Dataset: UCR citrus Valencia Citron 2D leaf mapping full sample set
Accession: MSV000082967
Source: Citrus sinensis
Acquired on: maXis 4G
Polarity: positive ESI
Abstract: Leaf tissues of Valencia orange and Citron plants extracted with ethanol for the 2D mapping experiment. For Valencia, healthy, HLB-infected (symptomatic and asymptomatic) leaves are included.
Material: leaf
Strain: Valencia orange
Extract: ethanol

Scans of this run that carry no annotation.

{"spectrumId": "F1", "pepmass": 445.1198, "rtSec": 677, "peak_mz": [91.0559,147.0659,149.0427,151.0484,167.0512,169.0530,196.9781,210.9907,225.0447,226.0469,227.0168,239.0905,241.9357,260.0722,267.0048,267.9960,268.9832,270.0480,278.9756,299.0783,324.9804,325.9925,341.0242,342.0202,342.9998,344.0002,353.1891,359.0262,360.0276,361.0235,362.0197,365.3145,429.0865,430.0849,431.0787,445.1194], "i": [144,106,577,91,221,130,159,96,673,144,115,91,87,87,298,96,96,96,87,115,188,163,120,135,284,192,87,620,1000,317,96,96,370,404,264,96]}

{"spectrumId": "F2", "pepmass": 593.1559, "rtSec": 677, "peak_mz": [75.0432,149.0412,167.0568,221.0849,225.0370,239.0953,240.0924,266.9963,268.9756,269.9834,281.0498,283.0409,285.0091,286.0113,295.1012,299.0649,299.2996,300.0599,301.0558,332.2267,344.9680,355.0717,356.0721,357.0647,358.0684,359.0526,364.2019,401.2751,414.9891,415.0417,416.0341,417.0386,418.9940,419.9938,565.1194,580.1319], "i": [78,232,213,116,179,768,132,219,279,88,191,116,545,113,88,470,88,317,138,94,110,1000,865,223,116,119,81,81,103,119,85,88,241,182,100,157]}

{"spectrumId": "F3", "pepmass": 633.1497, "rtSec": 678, "peak_mz": [167.0539,207.0330,223.0595,224.0619,225.0499,226.0413,227.0396,283.0418,285.0359,286.0066,287.0051,297.0787,298.0858,299.0579,300.0634,301.0558,302.0713,355.0666,356.0712,357.0639,357.1125,359.0541,360.0292,371.1015,372.1021,373.0998,374.0990,375.0939,431.0872,447.1169,448.1123,633.1500], "i": [5,7,20,5,13,8,15,6,6,8,9,11,9,25,8,14,11,26,17,15,6,7,8,37,21,43,14,5,8,16,8,1000]}

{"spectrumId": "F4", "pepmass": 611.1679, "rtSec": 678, "peak_mz": [149.0410,167.0514,209.0336,215.9804,223.0638,224.0674,225.0427,226.0402,227.0260,266.9923,268.9726,278.9719,281.0559,285.0109,286.0058,297.0817,297.1699,299.0259,299.0598,303.0148,343.0221,355.0672,356.0688,359.0294,360.0442,361.0387,371.0593,371.0960,371.1302,372.0985,373.1011,374.0822,429.0946,445.1119,446.1008,446.1362], "i": [235,141,89,80,492,200,158,280,134,228,231,104,127,753,122,188,96,82,282,129,85,1000,569,136,89,85,134,548,94,308,195,82,174,129,82,96]}

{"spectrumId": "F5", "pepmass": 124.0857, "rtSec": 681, "peak_mz": [123.0938,123.9626,124.0412,124.0857], "i": [66,245,125,1000]}

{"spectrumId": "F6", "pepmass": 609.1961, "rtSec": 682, "peak_mz": [117.0690,128.1534,152.1085,159.0821,168.9204,210.1179,223.0620,303.0224,355.0831,371.0795,403.1287,418.1806,428.1556,440.7232,468.0534,501.2622,538.8964,607.1579,607.2903,609.2015], "i": [89,102,92,56,75,56,125,52,72,39,82,39,46,56,56,72,72,75,56,1000]}

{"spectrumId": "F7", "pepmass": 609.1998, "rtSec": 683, "peak_mz": [169.0364,191.0241,222.8596,223.0572,225.0403,240.0914,248.0587,266.9642,285.0083,313.2838,341.9400,355.0676,359.0150,369.1134,371.0966,415.1898,480.1918,488.9272,524.0270,577.2021,607.1485,607.1906,607.2869,607.3558,609.2006], "i": [109,98,66,90,70,70,94,78,219,78,102,55,125,109,66,47,43,90,125,70,86,188,188,51,1000]}

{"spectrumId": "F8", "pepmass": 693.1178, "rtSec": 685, "peak_mz": [147.0563,191.9949,195.9618,225.0368,226.0189,257.9545,267.0025,267.9962,345.9722,386.2260,403.9889,404.9727,416.8617,418.8777,432.9502,433.0700,439.1389,478.0154,497.8648,506.1050,507.0797,561.0593,569.0294,583.0987,636.9722,686.1228,689.3793,689.4155,689.4906,689.8011,690.2858,690.3654,690.4841,691.3896,691.4885,693.1138], "i": [57,77,38,61,54,51,64,80,38,70,54,51,42,70,67,51,45,131,48,54,38,67,64,38,57,54,54,51,38,96,42,42,45,67,77,1000]}

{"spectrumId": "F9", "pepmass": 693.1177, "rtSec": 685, "peak_mz": [113.1284,115.0742,135.1069,167.0517,201.1454,207.0277,225.0410,239.0891,263.1268,349.1895,351.1379,360.3253,387.9135,402.9889,409.2957,413.2788,413.3242,433.0593,435.7111,455.2707,466.6582,477.8422,490.0501,505.0732,532.5809,545.0995,551.0160,551.4555,580.0787,626.3864,639.0737,645.3515,685.4319,690.2410,691.4623,693.1223], "i": [33,23,35,30,25,75,30,39,22,44,21,42,27,39,35,35,23,48,22,21,21,26,25,26,27,22,23,42,22,33,56,26,26,25,35,1000]}

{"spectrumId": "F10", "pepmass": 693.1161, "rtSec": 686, "peak_mz": [115.0720,147.0597,190.8987,225.0633,237.9755,299.0667,303.9471,308.8171,353.1189,355.1134,357.0630,381.1828,404.9961,411.2615,420.9942,433.9437,440.3130,447.0576,455.9243,466.7990,508.9827,532.3618,547.3609,564.0631,565.0442,633.1807,638.9249,641.0757,644.4070,655.0984,690.4674,690.8911,691.2504,691.4066,691.4626,693.1192], "i": [82,61,53,50,64,58,45,64,50,45,80,61,45,80,50,48,64,66,53,58,56,48,88,69,53,50,42,45,61,48,66,74,56,48,48,1000]}

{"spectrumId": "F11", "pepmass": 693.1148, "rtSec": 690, "peak_mz": [151.0102,204.1579,229.0125,239.0924,303.1147,303.8230,305.8524,318.9934,320.8844,332.9899,354.9758,402.6862,431.7643,432.2292,442.8315,464.8819,467.3834,527.6558,554.2681,603.7526,626.0646,626.9279,638.8093,657.4146,679.5458,683.0126,689.1585,689.2991,690.4522,690.5084,693.1155], "i": [36,56,36,40,38,58,25,36,46,46,52,31,36,27,36,44,35,35,36,42,52,27,56,50,46,31,27,38,27,31,1000]}

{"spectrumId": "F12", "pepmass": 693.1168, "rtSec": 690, "peak_mz": [80.9520,151.0046,188.0905,209.0003,211.1793,220.8604,240.2471,273.9626,292.7537,299.0542,301.0564,327.0912,358.0473,360.0253,391.1775,413.2648,415.0201,420.9787,482.7782,483.2609,528.6656,566.1744,583.0004,589.7238,616.4001,639.0821,650.9909,654.1268,655.7861,684.1489,689.6008,690.5291,691.0293,691.3916,691.4941,693.1109], "i": [47,31,35,24,45,36,29,26,28,26,54,31,24,29,43,52,31,26,33,29,35,35,22,29,21,36,55,41,28,41,45,78,29,29,71,1000]}

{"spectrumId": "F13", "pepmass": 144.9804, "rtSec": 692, "peak_mz": [100.9451,121.9647,123.9626,131.9604,133.9625,144.9817], "i": [16,1000,84,105,27,268]}

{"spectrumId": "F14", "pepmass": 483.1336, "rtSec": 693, "peak_mz": [222.0822,227.0511,229.1446,241.0871,242.0094,245.2218,269.9822,285.0166,300.0579,301.0647,313.8911,329.1221,356.9097,358.0615,373.0927,434.8169,438.7824,455.8923,465.1042,483.1350], "i": [39,66,59,61,27,63,63,41,95,76,73,63,68,34,85,49,41,54,51,1000]}

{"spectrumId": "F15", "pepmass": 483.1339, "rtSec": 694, "peak_mz": [80.9465,99.0765,175.1296,176.8938,196.0477,211.0222,223.0641,260.9220,284.0339,297.0820,300.0583,301.0909,314.7948,348.8981,356.1282,368.3541,375.0836,407.7929,413.2430,413.8799,449.2424,480.3823,481.2282,483.1328], "i": [50,51,65,41,31,39,26,24,29,24,34,26,26,29,34,32,94,31,48,24,29,32,24,1000]}

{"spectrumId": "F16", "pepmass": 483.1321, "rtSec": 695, "peak_mz": [180.8748,215.0746,225.0690,229.0266,237.9797,299.0585,299.0847,300.0546,301.9911,307.9460,311.2957,333.9123,343.7703,350.9910,352.9512,357.0715,361.1852,406.7468,412.0886,414.9409,418.9252,428.0960,445.3299,446.7011,461.4078,473.3206,480.2614,481.3800,483.1313], "i": [36,22,76,33,29,43,31,47,53,31,38,22,25,22,31,45,63,25,31,20,22,29,38,24,34,27,20,31,1000]}

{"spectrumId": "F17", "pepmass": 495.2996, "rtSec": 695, "peak_mz": [162.8982,203.1008,210.0924,249.0627,310.8466,319.8942,419.2616,435.9318,493.1783,495.3043], "i": [45,148,91,66,66,95,99,95,78,1000]}

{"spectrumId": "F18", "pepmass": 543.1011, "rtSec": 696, "peak_mz": [115.1121,173.1455,174.1551,185.1295,213.0375,214.1499,223.0643,224.0798,225.0452,226.0449,227.0476,228.0406,244.0961,273.1744,284.0244,290.2338,299.0551,302.0592,306.1120,356.0709,369.2556,408.0640,429.2812,491.4002,503.3423,532.7603,543.0963], "i": [39,141,69,105,62,98,138,82,151,85,89,89,75,66,62,59,79,39,39,66,52,85,69,72,62,56,1000]}

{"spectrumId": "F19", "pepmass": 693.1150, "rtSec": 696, "peak_mz": [185.0173,225.0433,250.0141,285.0124,291.1288,302.1611,302.9680,323.2110,337.9343,357.0815,359.0275,407.2557,415.0417,417.0597,418.9800,433.0670,435.0743,444.9692,467.3796,486.3188,545.4588,556.7754,572.1841,581.1090,605.2191,647.4411,652.6339,675.5923,689.4351,689.4946,690.2586,691.1618,691.4628,693.1177], "i": [51,63,34,43,57,60,48,60,46,37,40,40,74,48,43,48,37,51,34,68,37,37,46,51,57,48,51,66,68,74,43,60,80,1000]}

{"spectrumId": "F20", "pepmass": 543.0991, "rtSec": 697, "peak_mz": [89.0565,99.0418,167.1107,174.1566,188.9031,199.0909,223.0669,225.0553,226.0451,227.0397,248.9028,268.9965,299.0665,300.0716,301.0140,311.2168,313.2282,329.1965,352.9698,355.0664,414.9300,457.4026,466.2761,474.5130,485.2640,541.2148,541.3760,543.1022], "i": [70,84,49,64,49,35,154,151,96,55,55,38,70,73,96,55,61,55,35,58,49,61,38,87,47,47,32,1000]}

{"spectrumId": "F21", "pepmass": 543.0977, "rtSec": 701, "peak_mz": [175.1254,178.1307,182.1026,188.0727,190.8986,199.1451,200.1320,205.0626,206.8973,217.1790,219.1387,220.8542,223.0602,224.0697,224.9001,231.1910,251.9718,253.8975,299.0560,301.0429,330.9591,352.1683,482.3580,495.3611,497.2246,498.9106,515.8332,521.1011,523.1030,523.1884,543.0987], "i": [28,27,37,28,49,37,27,43,28,30,31,33,55,64,27,28,33,34,61,50,37,31,31,40,27,71,34,28,37,31,1000]}

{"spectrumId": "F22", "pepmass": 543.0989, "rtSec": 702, "peak_mz": [85.1004,98.0685,115.1113,162.9820,165.1277,224.0571,225.0304,235.1264,281.0449,284.0429,299.0596,300.0520,302.0543,329.1978,346.9833,355.0748,410.8925,411.0390,453.2933,466.7975,493.9098,505.1024,507.1059,508.0920,521.8973,524.1073,541.2583,541.4138,541.4462,543.0980], "i": [46,63,30,24,46,28,58,32,35,30,61,26,43,43,26,22,32,32,30,43,28,35,35,30,37,46,26,30,24,1000]}

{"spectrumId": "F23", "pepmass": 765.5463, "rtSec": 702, "peak_mz": [101.0712,133.0856,147.0826,149.0444,186.1231,188.0473,199.0888,221.2539,287.1447,296.9179,373.1123,375.1959,391.1996,397.0747,409.0075,421.1834,429.2532,438.9038,460.9352,483.7611,485.1100,516.3732,541.3310,553.2847,554.1101,617.3027,669.7730,676.4164,727.3784,761.5092,761.5988,762.5330,763.0910,763.2336,763.5309,765.5494], "i": [99,53,46,32,59,51,42,30,38,49,30,84,46,44,49,61,38,30,34,36,38,49,36,30,44,59,36,46,32,32,38,51,32,27,27,1000]}

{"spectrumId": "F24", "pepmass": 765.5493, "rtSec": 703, "peak_mz": [87.9747,119.0491,171.0484,184.8889,208.9790,270.0077,287.0707,300.9644,371.1042,375.2067,413.2652,442.7167,446.7266,479.9478,495.7680,530.3156,597.4262,608.4553,617.5711,623.2070,623.6321,627.5318,634.9608,660.5731,668.4471,744.5712,761.5877,762.5491,763.5219,765.5515], "i": [31,49,40,38,49,46,29,37,37,46,20,24,46,35,33,42,35,29,22,26,53,35,49,22,24,27,37,37,35,1000]}

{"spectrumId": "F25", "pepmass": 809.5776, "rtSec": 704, "peak_mz": [105.0806,140.0705,188.0699,222.9742,227.1258,243.1296,245.1188,257.2558,275.2383,300.9643,303.1442,309.2080,333.1729,334.9796,346.7960,358.9250,365.1014,385.7348,391.1728,419.2095,435.2281,499.2091,501.7632,528.2684,548.3019,623.9042,659.1199,664.5682,684.4438,723.4745,727.4806,732.6794,738.5175,805.6216,806.1599,809.5687], "i": [58,45,49,29,35,38,22,27,49,58,62,38,25,38,44,49,31,73,33,40,42,22,33,29,25,31,40,20,31,27,31,27,49,51,53,1000]}

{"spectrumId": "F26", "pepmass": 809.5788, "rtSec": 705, "peak_mz": [117.0826,153.0688,171.0631,178.9007,184.8847,199.0885,215.9957,243.1243,247.9934,285.0190,287.1296,287.1472,303.1411,328.9974,331.1809,336.0241,391.3525,402.9763,404.7448,463.2507,587.4302,591.7106,637.2057,641.4327,642.8306,664.6911,677.2557,723.4869,724.4519,726.9811,733.8219,806.4188,806.8228,807.1763,807.5501,809.5742], "i": [43,49,41,45,51,29,39,45,65,55,41,45,57,39,110,45,35,33,27,27,41,45,31,33,37,37,55,37,41,31,39,33,31,43,45,1000]}

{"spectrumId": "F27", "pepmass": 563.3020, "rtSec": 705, "peak_mz": [80.9369,143.0945,184.8851,199.1193,259.0921,299.1417,307.1714,309.1306,346.9716,366.9543,395.2256,401.1367,403.1739,417.2042,419.2099,420.2348,432.1887,433.2011,435.2509,447.2144,447.2494,448.2224,450.2372,461.2337,462.1956,463.2348,505.2789,526.8312,529.3946,535.2891,536.3011,537.2747,559.8632,560.1470,560.3877,563.3014], "i": [58,79,63,61,69,53,79,81,63,76,56,76,74,63,114,76,71,203,150,183,96,104,56,165,56,53,56,56,58,71,81,56,91,56,58,1000]}

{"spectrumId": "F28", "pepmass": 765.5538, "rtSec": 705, "peak_mz": [123.0408,134.0622,223.0743,287.1335,378.7722,411.0742,422.1454,457.2239,510.9116,513.2739,524.9652,529.9266,621.4766,642.3500,677.4623,680.4445,695.4854,716.8430,762.4659,762.5865,765.5450], "i": [41,32,45,39,52,57,63,34,54,29,39,27,25,39,36,32,45,32,52,59,1000]}

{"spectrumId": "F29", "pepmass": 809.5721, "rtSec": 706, "peak_mz": [191.0933,199.0937,210.1824,215.0899,219.1020,231.0785,238.0474,243.1184,256.7765,257.1270,259.1166,262.0916,266.9966,296.0032,299.1824,303.1559,318.8772,323.8742,345.9721,347.1643,391.1912,435.2229,463.2415,489.3138,625.3499,641.2629,672.8621,683.4094,700.5933,709.4344,723.4599,724.4821,731.5246,802.4622,807.5175,809.5715], "i": [50,66,35,41,31,37,31,50,50,33,64,43,50,35,37,46,37,33,56,62,155,41,41,35,33,52,43,35,39,35,35,46,39,50,58,1000]}

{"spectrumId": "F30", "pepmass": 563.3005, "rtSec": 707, "peak_mz": [236.1255,242.8501,310.1601,334.3227,372.8344,390.1383,405.2106,413.3011,418.2065,419.2267,420.2371,433.2013,434.2009,434.7740,435.2559,447.2196,447.2479,448.2237,461.0352,461.2319,475.2447,489.2212,493.0023,497.0229,506.2723,508.2845,528.1984,532.7665,534.2643,535.3058,536.3095,547.3074,549.9376,560.1584,560.8845,563.3006], "i": [21,31,27,32,25,24,27,18,21,75,36,36,23,25,67,81,53,26,29,37,19,20,30,27,21,25,22,20,31,37,29,21,34,34,26,1000]}

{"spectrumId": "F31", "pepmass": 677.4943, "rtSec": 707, "peak_mz": [98.0566,141.0519,155.0656,164.1122,383.1395,400.8112,437.0453,503.4484,549.9264,570.8565,629.4131,655.7998,657.5338,659.0921,674.4880,675.2151,675.4755,675.6328,677.4936], "i": [40,73,100,77,50,73,47,67,37,63,70,80,53,70,63,77,40,57,1000]}

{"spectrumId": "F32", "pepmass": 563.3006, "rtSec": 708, "peak_mz": [90.9765,166.1321,216.0735,266.9333,272.9584,295.8955,299.3053,301.8630,310.8411,387.1586,405.2083,408.3115,417.1735,419.2425,420.7582,421.2189,433.1985,434.2501,447.2144,448.2179,462.2587,499.8192,504.1522,507.2203,507.2773,515.0110,530.3053,535.2624,535.3076,548.2870,560.1131,560.4001,561.2106,561.2579,561.4079,563.3043], "i": [48,48,48,37,61,30,50,59,30,37,145,48,30,52,39,52,65,76,56,41,102,33,39,56,30,46,52,30,56,52,30,56,33,41,39,1000]}

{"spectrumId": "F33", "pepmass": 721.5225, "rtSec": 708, "peak_mz": [101.0581,107.0850,139.0729,140.1599,155.0662,171.0630,233.1759,240.9450,260.1247,291.2357,302.0035,306.2420,307.8344,327.0731,346.8611,357.8786,399.8409,446.7145,485.3499,563.2405,574.3984,575.4142,603.3043,634.1741,661.3827,685.4319,695.1962,718.3272,719.2184,719.7947,719.9792,721.5223], "i": [38,41,34,103,46,36,41,32,36,27,27,24,29,22,41,32,27,26,38,24,39,26,27,19,26,21,21,39,21,44,63,1000]}

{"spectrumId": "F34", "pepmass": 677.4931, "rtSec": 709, "peak_mz": [147.1140,149.0471,156.0764,218.0757,232.1004,234.9837,260.0968,261.1022,287.1346,312.2497,323.8070,374.8819,387.7870,410.0699,427.2325,488.7491,492.4606,574.4000,612.8844,625.1277,663.4504,669.7042,675.0654,675.1243,675.2277,675.3926,675.4618,677.4920], "i": [58,88,119,92,71,75,64,64,88,85,85,119,78,75,88,41,102,61,108,75,85,58,81,54,54,54,68,1000]}

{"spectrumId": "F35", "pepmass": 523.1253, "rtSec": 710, "peak_mz": [99.0406,181.0873,210.0060,223.0684,225.0386,227.0405,263.8556,300.0617,432.0609,440.9395,520.2064,523.1240], "i": [77,68,74,83,68,130,80,46,43,68,56,1000]}

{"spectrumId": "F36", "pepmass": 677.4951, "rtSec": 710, "peak_mz": [127.0418,217.0941,265.0208,287.6987,344.7649,386.7569,430.0980,439.2210,439.7686,462.6587,504.8420,560.1525,591.3850,593.3998,659.1296,661.4529,665.9095,672.7720,675.1906,677.5021], "i": [68,71,74,41,65,71,53,53,41,68,65,47,47,68,50,44,68,74,91,1000]}

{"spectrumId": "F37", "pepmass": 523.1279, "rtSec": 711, "peak_mz": [111.0572,123.0307,125.0221,168.0409,190.8994,199.0962,206.8642,268.7792,281.0553,305.8780,336.8040,346.7880,355.0734,383.2853,413.0254,431.0742,450.9683,461.8212,479.2471,485.4558,487.8296,503.1232,506.1035,521.1936,523.1268], "i": [12,14,26,21,23,21,19,15,13,23,18,18,17,19,32,18,16,19,16,15,18,11,20,30,1000]}

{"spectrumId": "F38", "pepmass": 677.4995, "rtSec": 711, "peak_mz": [155.0731,227.1364,240.0040,255.9182,331.9047,356.8779,360.2156,360.7155,524.1169,525.1168,554.2405,591.3919,672.1151,674.3138,674.5212,674.9700,675.2059,675.4171,675.4542,677.4917], "i": [77,70,66,81,55,125,70,70,48,107,40,66,44,99,62,92,59,48,85,1000]}

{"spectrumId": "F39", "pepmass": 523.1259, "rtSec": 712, "peak_mz": [119.0460,153.0518,162.0274,221.0105,223.0782,224.0601,225.0377,226.0400,267.0019,299.0699,320.1259,464.4039,480.9664,500.9834,520.3012,521.2587,523.1308], "i": [148,80,93,118,143,101,63,80,68,262,93,80,80,76,51,68,1000]}

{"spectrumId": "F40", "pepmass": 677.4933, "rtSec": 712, "peak_mz": [167.0291,188.0722,228.1264,290.0310,306.1325,404.9005,421.1565,471.9262,481.2133,488.7383,490.3627,496.2612,504.6826,524.9378,547.6438,579.3928,582.9094,630.9036,674.4782,675.4388,675.5056,677.4986], "i": [62,85,59,71,40,59,57,45,59,48,65,34,45,34,54,65,31,37,65,110,91,1000]}
